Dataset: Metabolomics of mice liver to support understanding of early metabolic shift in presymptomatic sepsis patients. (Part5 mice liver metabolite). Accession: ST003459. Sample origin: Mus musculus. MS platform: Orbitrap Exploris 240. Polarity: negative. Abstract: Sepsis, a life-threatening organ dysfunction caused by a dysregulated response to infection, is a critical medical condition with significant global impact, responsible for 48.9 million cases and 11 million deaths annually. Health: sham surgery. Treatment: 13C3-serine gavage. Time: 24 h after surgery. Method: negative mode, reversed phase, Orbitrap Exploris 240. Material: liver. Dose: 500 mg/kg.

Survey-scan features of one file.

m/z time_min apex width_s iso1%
349.836 8.52 1.9e5 56 -
243.890 8.52 1.8e5 63 -
350.125 8.52 1.6e5 3 -
401.123 8.52 1.4e5 3 -
195.874 8.52 9.1e4 64 -
245.887 8.52 7.7e4 39 -
670.780 8.52 7.4e4 59 -
615.041 8.52 5.6e4 3 -
170.871 8.53 2.1e5 66 -
180.906 8.53 8.1e4 47 -
688.753 8.53 5.7e4 74 -
93.909 8.53 4.9e4 62 -
238.858 8.53 4.9e4 54 -
256.867 8.53 3.9e4 27 -
297.827 8.54 7.2e4 60 -
209.923 8.54 6.9e4 31 -
194.924 8.54 6.3e4 20 -
161.894 8.54 4.8e4 16 -
222.950 8.55 8.0e4 38 -
747.692 8.55 4.7e4 37 -
738.767 8.55 4.5e4 36 -
365.140 8.56 1.5e5 5 21
197.890 8.56 1.4e5 66 -
382.131 8.56 6.3e4 4 -
443.083 8.56 6.0e4 7 -
175.962 8.56 5.2e4 53 -
433.128 8.57 5.6e4 7 -
511.071 8.57 5.3e4 7 -
147.939 8.57 4.6e4 55 -
579.059 8.57 4.3e4 6 -
299.825 8.57 3.7e4 7 -
101.941 8.58 2.5e5 69 -
133.907 8.58 1.3e5 46 -
230.843 8.58 1.1e5 42 -
102.933 8.58 7.8e4 7 -
146.931 8.58 6.7e4 20 -
505.801 8.58 4.3e4 49 -
398.887 8.58 4.0e4 27 -
790.695 8.58 3.7e4 7 -
384.935 8.59 6.0e4 80 -
281.903 8.59 5.7e4 48 -
673.742 8.60 4.4e4 28 -
309.153 8.60 4.3e4 9 -
233.155 8.61 7.1e4 3 -
526.851 8.61 6.4e4 14 -
212.882 8.61 5.0e4 55 -
158.908 8.62 2.1e5 55 -
303.913 8.62 1.3e5 61 -
176.909 8.62 8.8e4 41 -
170.910 8.62 5.5e4 59 -
586.818 8.62 5.4e4 47 -
269.877 8.62 5.2e4 22 -
270.971 8.62 4.4e4 56 -
530.792 8.62 4.2e4 73 -
102.933 8.64 7.3e4 5 -
453.787 8.64 5.5e4 70 -
165.933 8.64 4.9e4 62 -
190.888 8.64 4.5e4 45 -
305.860 8.64 4.1e4 68 -
407.879 8.64 3.7e4 18 -
178.911 8.65 4.3e4 58 -
178.978 8.66 1.5e5 64 -
325.906 8.66 3.8e4 11 -
439.888 8.67 6.5e4 68 -
209.919 8.67 5.5e4 8 -
222.901 8.67 5.1e4 28 -
436.132 8.67 4.6e4 18 -
309.857 8.67 4.0e4 44 -
203.886 8.68 2.6e5 57 -
289.934 8.68 2.5e5 45 -
142.914 8.68 2.4e5 7 -
169.925 8.68 2.2e5 58 -
157.899 8.68 2.2e5 57 -
119.908 8.68 2.1e5 22 -
159.897 8.68 1.6e5 33 -
252.916 8.68 1.5e5 52 -
129.867 8.68 1.5e5 54 -
150.876 8.68 1.4e5 53 -
534.805 8.68 1.4e5 62 -
186.904 8.68 1.3e5 11 -
214.867 8.68 1.2e5 49 -
163.847 8.68 1.2e5 50 -
293.885 8.68 1.2e5 43 -
310.931 8.68 1.1e5 57 -
209.834 8.68 1.1e5 47 -
238.937 8.68 1.1e5 51 -
223.901 8.68 9.3e4 9 -
656.715 8.68 8.8e4 45 -
122.894 8.68 8.6e4 49 -
163.897 8.68 8.2e4 24 -
212.911 8.68 7.8e4 3 -
237.873 8.68 7.1e4 8 -
228.908 8.68 6.5e4 30 -
183.856 8.68 5.8e4 5 -
184.856 8.68 5.7e4 30 -
106.944 8.68 5.4e4 40 -
284.878 8.68 5.2e4 3 -
88.933 8.68 5.2e4 24 -
83.931 8.68 4.9e4 4 -
199.900 8.68 4.8e4 53 -
197.902 8.68 4.8e4 63 -
147.947 8.68 4.7e4 23 -
602.765 8.68 4.3e4 9 -
117.000 8.68 4.3e4 14 -
327.906 8.68 4.2e4 9 -
604.792 8.68 4.0e4 9 -
187.098 8.68 3.8e4 22 -
207.837 8.69 2.7e5 57 -
352.854 8.69 2.5e5 3 -
313.239 8.69 2.3e5 3 -
226.892 8.69 1.7e5 54 -
219.863 8.69 1.5e5 59 -
133.907 8.69 1.4e5 11 -
448.132 8.69 9.8e4 3 -
458.162 8.69 9.5e4 3 -
242.887 8.69 8.6e4 37 -
123.878 8.69 8.5e4 55 -
134.895 8.69 8.3e4 7 -
328.904 8.69 7.5e4 76 -
488.829 8.69 7.4e4 66 -
515.823 8.69 7.1e4 11 -
338.874 8.69 6.7e4 5 -
200.859 8.69 6.4e4 6 -
511.828 8.69 5.7e4 57 -
498.785 8.69 5.7e4 23 -
556.764 8.69 4.6e4 56 -
410.812 8.69 4.3e4 27 -
263.866 8.69 4.2e4 16 -
406.862 8.69 3.9e4 23 -
123.902 8.70 1.9e5 61 -
141.912 8.70 4.7e4 5 -
624.754 8.70 4.0e4 11 -
593.796 8.72 5.0e4 64 -
171.879 8.72 4.7e4 58 -
128.871 8.72 3.8e4 5 -
793.690 8.72 3.6e4 12 -
598.780 8.74 4.2e4 5 -
130.984 8.74 4.1e4 11 -
223.902 8.75 9.6e4 4 -
602.793 8.75 9.5e4 52 -
193.857 8.75 6.8e4 37 -
173.909 8.75 6.4e4 55 -
464.803 8.75 4.4e4 81 -
654.805 8.75 3.9e4 6 -
226.966 8.76 8.3e4 80 -
271.929 8.76 8.0e4 26 -
406.847 8.76 6.7e4 76 -
219.950 8.77 8.5e4 31 -
224.909 8.77 4.2e4 11 -
388.155 8.78 1.0e5 3 -
349.867 8.78 7.6e4 7 -
349.903 8.78 5.6e4 74 -
380.922 8.78 4.3e4 8 -
548.195 8.79 2.4e5 5 -
569.206 8.79 1.6e5 6 -
683.255 8.79 7.7e4 5 -
92.920 8.79 7.3e4 24 -
544.204 8.79 7.2e4 5 -
297.925 8.79 6.0e4 7 -
186.934 8.79 4.7e4 28 -
648.209 8.79 4.5e4 3 -
614.187 8.79 4.1e4 4 -
693.211 8.80 2.8e5 5 36
615.268 8.80 2.2e5 5 31
609.251 8.80 2.0e5 4 -
559.176 8.80 2.0e5 5 -
527.275 8.80 1.7e5 5 33
265.148 8.80 1.5e5 5 -
565.239 8.80 1.5e5 4 36
229.937 8.80 1.2e5 7 -
677.238 8.80 1.1e5 4 -
203.087 8.80 1.0e5 5 -
793.135 8.80 1.0e5 5 40
143.952 8.80 9.7e4 9 -
561.232 8.80 8.6e4 4 -
300.920 8.80 8.5e4 9 -
615.194 8.80 8.1e4 3 -
716.204 8.80 8.0e4 3 -
574.145 8.80 7.1e4 3 -
501.317 8.80 6.6e4 3 -
562.180 8.80 5.0e4 4 -
147.942 8.80 4.8e4 23 -
553.876 8.80 4.6e4 8 -
559.201 8.80 4.6e4 3 -
159.887 8.80 4.3e4 18 -
340.203 8.80 4.1e4 5 -
141.936 8.80 3.7e4 11 -
541.264 8.81 2.7e5 4 29
410.299 8.81 2.6e5 3 -
859.595 8.81 2.3e5 3 -
501.202 8.81 2.1e5 3 -
725.148 8.81 2.1e5 5 37
624.215 8.81 2.1e5 5 -
456.304 8.81 2.1e5 3 -
913.587 8.81 2.1e5 3 66
539.172 8.81 2.0e5 4 -
496.285 8.81 1.8e5 3 40
560.182 8.81 1.7e5 4 -
523.289 8.81 1.6e5 3 -
737.497 8.81 1.6e5 3 -
91.514 8.81 1.5e5 3 -
110.976 8.81 1.5e5 5 -
703.166 8.81 1.5e5 4 -
598.240 8.81 1.3e5 3 -
469.264 8.81 1.2e5 4 -
390.906 8.81 1.1e5 7 -
376.891 8.81 1.0e5 7 -
570.210 8.81 1.0e5 5 -
185.947 8.81 1.0e5 6 -
494.228 8.81 9.9e4 3 -
935.513 8.81 9.7e4 3 84
755.180 8.81 9.5e4 4 -
569.306 8.81 9.3e4 3 -
353.200 8.81 9.2e4 3 -
442.166 8.81 8.5e4 4 -
509.235 8.81 8.1e4 3 -
293.179 8.81 7.6e4 5 -
647.131 8.81 7.6e4 4 -
574.225 8.81 7.5e4 3 -
669.161 8.81 7.3e4 3 -
555.196 8.81 7.2e4 4 -
396.146 8.81 7.1e4 4 -
705.168 8.81 7.1e4 4 -
495.266 8.81 6.7e4 4 -
572.148 8.81 6.7e4 4 -
745.226 8.81 6.0e4 3 -
655.166 8.81 5.8e4 3 -
649.131 8.81 5.8e4 3 -
501.275 8.81 5.5e4 3 -
729.183 8.81 5.2e4 3 -
391.908 8.81 5.2e4 6 -
683.182 8.81 5.0e4 3 -
248.922 8.81 4.7e4 18 -
627.149 8.81 4.6e4 3 -
620.222 8.82 1.6e5 4 30
403.953 8.82 1.6e5 7 28
647.205 8.82 1.5e5 4 -
455.188 8.82 1.4e5 4 -
761.198 8.82 1.3e5 5 32
549.201 8.82 1.2e5 5 -
687.194 8.82 1.2e5 3 -
715.201 8.82 1.1e5 4 -
611.155 8.82 7.8e4 4 -
101.981 8.82 6.3e4 10 -
629.219 8.82 6.0e4 3 -
737.148 8.82 5.4e4 3 -
131.944 8.82 5.2e4 14 -
84.991 8.82 4.5e4 18 -
145.935 8.82 4.4e4 10 -
145.925 8.82 4.3e4 11 -
692.203 8.83 9.1e4 5 -
561.175 8.83 7.3e4 5 -
573.218 8.83 6.7e4 5 -
542.247 8.83 5.8e4 4 -
189.940 8.83 4.4e4 9 -
384.161 8.84 1.8e5 3 30
446.162 8.84 1.6e5 3 -
255.929 8.84 1.4e5 7 -
412.192 8.84 1.1e5 7 -
393.249 8.84 8.4e4 3 -
472.109 8.84 7.5e4 3 -
133.904 8.84 6.5e4 12 -
171.947 8.84 6.1e4 6 -
496.790 8.84 4.4e4 29 -
436.132 8.86 1.4e5 4 28
377.162 8.86 1.1e5 3 -
158.939 8.86 4.7e4 26 -
519.778 8.87 4.0e4 11 -
102.934 8.89 8.7e4 5 -
398.887 8.89 4.0e4 5 -
212.921 8.90 4.6e4 7 -
672.780 8.90 4.5e4 4 -
624.755 8.90 4.3e4 48 -
541.824 8.90 3.7e4 28 -
257.920 8.90 3.7e4 19 -
747.693 8.91 4.1e4 27 -
524.776 8.91 4.1e4 5 -
260.917 8.91 3.7e4 8 -
339.807 8.92 4.6e4 13 -
209.919 8.92 4.5e4 5 -
203.074 8.92 3.9e4 14 -
544.998 8.93 1.2e5 3 -
477.778 8.93 4.1e4 9 -
410.812 8.93 3.7e4 5 -
200.859 8.94 6.6e4 6 -
147.947 8.94 4.8e4 7 -
515.131 8.94 4.7e4 9 -
283.856 8.94 4.5e4 12 -
379.156 8.95 2.7e5 7 24
223.901 8.95 1.1e5 7 -
457.099 8.95 9.9e4 7 -
396.146 8.95 9.6e4 7 -
102.934 8.95 8.0e4 6 -
593.075 8.95 5.9e4 6 -
256.867 8.95 4.4e4 71 -
611.717 8.95 4.2e4 11 -
251.938 8.95 3.8e4 11 -
447.144 8.97 1.5e5 6 -
525.087 8.97 8.2e4 7 -
661.062 8.97 7.0e4 5 -
263.866 8.97 4.3e4 15 -
295.882 8.97 3.9e4 30 -
407.879 8.97 3.8e4 6 -
251.914 8.97 3.7e4 4 -
394.817 8.97 3.6e4 7 -
237.873 8.98 5.3e4 12 -
318.798 8.98 4.4e4 37 -
146.884 8.98 4.2e4 7 -
172.909 9.00 4.9e4 16 -
165.844 9.00 4.0e4 11 -
451.808 9.00 3.8e4 14 -
223.901 9.01 8.6e4 7 -
293.179 9.02 5.2e4 11 -
384.874 9.04 3.8e4 21 -
408.101 9.05 2.2e5 3 -
418.130 9.05 1.2e5 3 -
398.072 9.05 1.0e5 3 -
431.107 9.05 7.7e4 3 -
400.069 9.05 6.7e4 3 -
421.188 9.05 6.3e4 3 -
410.098 9.05 5.5e4 3 -
489.175 9.06 6.2e4 3 -
421.079 9.06 5.5e4 3 -
231.871 9.06 4.8e4 70 -
417.208 9.06 4.7e4 5 -
505.244 9.06 4.7e4 4 -
463.890 9.06 4.0e4 30 -
482.138 9.07 1.5e5 4 -
550.125 9.07 7.6e4 5 -
490.169 9.07 5.0e4 4 -
476.104 9.07 4.5e4 5 -
463.151 9.07 4.4e4 4 -
136.984 9.07 4.3e4 27 -
492.167 9.07 4.2e4 4 -
498.103 9.07 4.1e4 10 -
480.140 9.07 3.8e4 5 -
152.978 9.07 3.7e4 26 -
495.115 9.09 2.3e5 5 26
459.139 9.09 2.1e5 5 28
514.148 9.09 1.4e5 5 -
738.022 9.09 6.6e4 4 -
383.221 9.09 6.0e4 3 -
402.867 9.09 5.1e4 18 -
434.137 9.09 4.4e4 3 -
289.895 9.09 4.2e4 26 -
455.188 9.10 6.7e4 5 -
452.923 9.10 3.9e4 16 -
219.951 9.11 1.0e5 23 -
309.857 9.11 3.6e4 41 -
325.907 9.12 4.1e4 30 -
358.841 9.12 4.0e4 22 -
532.220 9.13 1.1e5 4 -
542.249 9.13 1.1e5 3 -
308.864 9.13 5.2e4 92 -
529.803 9.14 2.5e5 3 -
115.921 9.14 2.3e5 3 -
443.332 9.14 1.9e5 4 30
99.926 9.14 1.7e5 4 -
98.939 9.14 1.6e5 5 -
130.937 9.14 1.3e5 8 -
522.192 9.14 6.9e4 5 -
121.905 9.14 6.3e4 16 -
132.923 9.14 6.0e4 5 -
498.785 9.14 5.6e4 37 -
83.931 9.14 5.3e4 11 -
410.812 9.14 4.5e4 20 -
174.926 9.14 4.3e4 13 -
223.951 9.14 4.2e4 17 -
598.854 9.16 5.5e4 50 -
269.877 9.16 4.8e4 24 -
489.214 9.17 2.3e5 3 -
506.205 9.17 1.4e5 4 -
557.202 9.17 1.2e5 3 -
635.145 9.17 5.4e4 3 -
250.884 9.17 4.8e4 75 -
416.150 9.17 4.5e4 8 -
454.135 9.17 4.3e4 3 -
187.889 9.17 3.9e4 19 -
204.897 9.17 3.7e4 21 -
212.921 9.18 5.8e4 5 -
406.121 9.18 4.7e4 6 -
288.936 9.18 3.7e4 52 -
238.858 9.20 4.6e4 23 -
102.933 9.21 7.5e4 3 -
151.884 9.21 7.5e4 39 -
271.228 9.21 5.1e4 7 -
160.893 9.21 4.5e4 32 -
426.829 9.21 4.2e4 30 -
227.901 9.21 4.2e4 23 -
188.888 9.21 3.9e4 19 -
404.954 9.21 3.6e4 10 -
464.803 9.22 4.4e4 31 -
263.866 9.22 3.7e4 20 -
678.797 9.22 3.6e4 9 -
223.902 9.23 1.3e5 32 -
515.823 9.23 9.5e4 5 -
573.789 9.23 4.1e4 12 -
327.906 9.24 4.0e4 24 -
102.934 9.25 6.7e4 6 -
324.835 9.25 4.9e4 101 -
